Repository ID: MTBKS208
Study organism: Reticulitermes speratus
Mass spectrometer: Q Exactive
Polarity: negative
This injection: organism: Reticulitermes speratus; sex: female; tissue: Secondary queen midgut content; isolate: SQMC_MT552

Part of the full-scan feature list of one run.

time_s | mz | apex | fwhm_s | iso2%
1454 | 446.905 | 2.5e4 | 97 | -
1456 | 480.852 | 1.6e4 | 73 | -
1456 | 492.856 | 1.4e4 | 24 | -
1456 | 573.790 | 1.4e4 | 33 | -
1458 | 404.919 | 1.4e4 | 20 | -
1460 | 248.909 | 1.8e4 | 50 | -
1460 | 428.839 | 1.6e4 | 20 | -
1461 | 295.043 | 1.4e4 | 45 | -
1463 | 523.775 | 1.6e4 | 22 | -
1463 | 243.880 | 1.6e4 | 68 | -
1463 | 508.779 | 1.4e4 | 12 | -
1464 | 534.805 | 1.8e4 | 24 | -
1464 | 555.798 | 1.7e4 | 17 | -
1464 | 414.861 | 1.5e4 | 32 | -
1464 | 547.154 | 1.5e4 | 58 | -
1467 | 437.989 | 1.9e4 | 55 | -
1467 | 277.877 | 1.6e4 | 161 | -
1468 | 610.809 | 1.5e4 | 26 | -
1468 | 264.030 | 1.3e4 | 89 | -
1470 | 456.886 | 1.8e4 | 32 | -
1470 | 230.986 | 1.6e4 | 140 | -
1470 | 604.793 | 1.4e4 | 35 | -
1471 | 536.806 | 1.7e4 | 87 | -
1473 | 585.820 | 2.0e4 | 78 | -
1473 | 432.820 | 1.4e4 | 24 | -
1473 | 243.947 | 1.4e4 | 54 | -
1475 | 544.434 | 1.5e4 | 9 | -
1477 | 353.896 | 3.5e4 | 24 | -
1477 | 306.919 | 1.6e4 | 223 | -
1477 | 535.805 | 1.5e4 | 47 | -
1478 | 300.962 | 1.6e4 | 161 | -
1480 | 607.811 | 1.4e4 | 53 | -
1481 | 348.929 | 1.6e4 | 63 | -
1481 | 425.841 | 1.4e4 | 56 | -
1483 | 475.849 | 2.2e4 | 197 | -
1483 | 385.895 | 1.8e4 | 68 | -
1483 | 242.176 | 1.6e4 | 77 | -
1483 | 508.778 | 1.5e4 | 21 | -
1483 | 450.867 | 1.5e4 | 20 | -
1483 | 371.004 | 1.4e4 | 21 | -
1485 | 232.914 | 2.3e4 | 21 | -
1486 | 404.918 | 2.0e4 | 120 | -
1486 | 468.895 | 1.4e4 | 23 | -
1488 | 534.806 | 1.6e4 | 11 | -
1488 | 511.818 | 1.5e4 | 30 | -
1490 | 356.922 | 2.2e4 | 18 | -
1490 | 582.473 | 1.9e4 | 6 | -
1490 | 452.846 | 1.9e4 | 56 | -
1490 | 432.856 | 1.7e4 | 16 | -
1490 | 270.891 | 1.7e4 | 65 | -
1491 | 247.890 | 1.4e4 | 93 | -
1491 | 492.856 | 1.4e4 | 38 | -
1493 | 414.913 | 1.4e4 | 8 | -
1494 | 328.884 | 1.8e4 | 35 | -
1497 | 459.875 | 1.5e4 | 48 | -
1497 | 237.930 | 1.5e4 | 9 | -
1499 | 310.858 | 3.2e4 | 21 | -
1499 | 434.872 | 2.2e4 | 81 | -
1499 | 534.805 | 1.9e4 | 11 | -
1499 | 357.061 | 1.8e4 | 83 | -
1499 | 321.889 | 1.6e4 | 26 | -
1499 | 334.952 | 1.6e4 | 18 | -
1499 | 425.863 | 1.4e4 | 15 | -
1499 | 368.005 | 1.4e4 | 46 | -
1501 | 550.799 | 2.1e4 | 61 | -
1501 | 446.833 | 1.7e4 | 58 | -
1501 | 562.814 | 1.5e4 | 78 | -
1503 | 703.262 | 1.7e4 | 37 | -
1505 | 259.934 | 1.5e4 | 65 | -
1506 | 485.840 | 1.5e4 | 24 | -
1508 | 290.934 | 1.8e4 | 68 | -
1513 | 558.796 | 1.8e4 | 13 | -
1513 | 669.781 | 1.5e4 | 22 | -
1514 | 488.879 | 1.6e4 | 66 | -
1514 | 496.157 | 1.5e4 | 63 | -
1514 | 363.876 | 1.4e4 | 95 | -
1516 | 488.809 | 3.0e4 | 10 | -
1516 | 555.798 | 2.2e4 | 81 | -
1516 | 248.887 | 1.7e4 | 34 | -
1516 | 274.890 | 1.7e4 | 103 | -
1516 | 521.775 | 1.6e4 | 26 | -
1516 | 355.101 | 1.6e4 | 123 | -
1516 | 534.805 | 1.5e4 | 20 | -
1516 | 465.820 | 1.3e4 | 60 | -
1517 | 289.937 | 2.1e4 | 157 | -
1517 | 502.859 | 2.0e4 | 76 | -
1517 | 601.794 | 1.8e4 | 28 | -
1517 | 343.045 | 1.6e4 | 98 | -
1517 | 257.993 | 1.5e4 | 51 | -
1519 | 452.847 | 1.8e4 | 76 | -
1521 | 459.805 | 1.8e4 | 23 | -
1521 | 328.885 | 1.4e4 | 50 | -
1524 | 311.852 | 3.3e4 | 10 | -
1524 | 459.839 | 3.3e4 | 167 | -
1524 | 241.946 | 3.1e4 | 15 | -
1524 | 252.916 | 3.0e4 | 16 | -
1524 | 434.893 | 2.8e4 | 12 | -
1524 | 421.842 | 2.5e4 | 59 | -
1524 | 432.820 | 2.5e4 | 12 | -
1524 | 520.777 | 2.5e4 | 52 | -
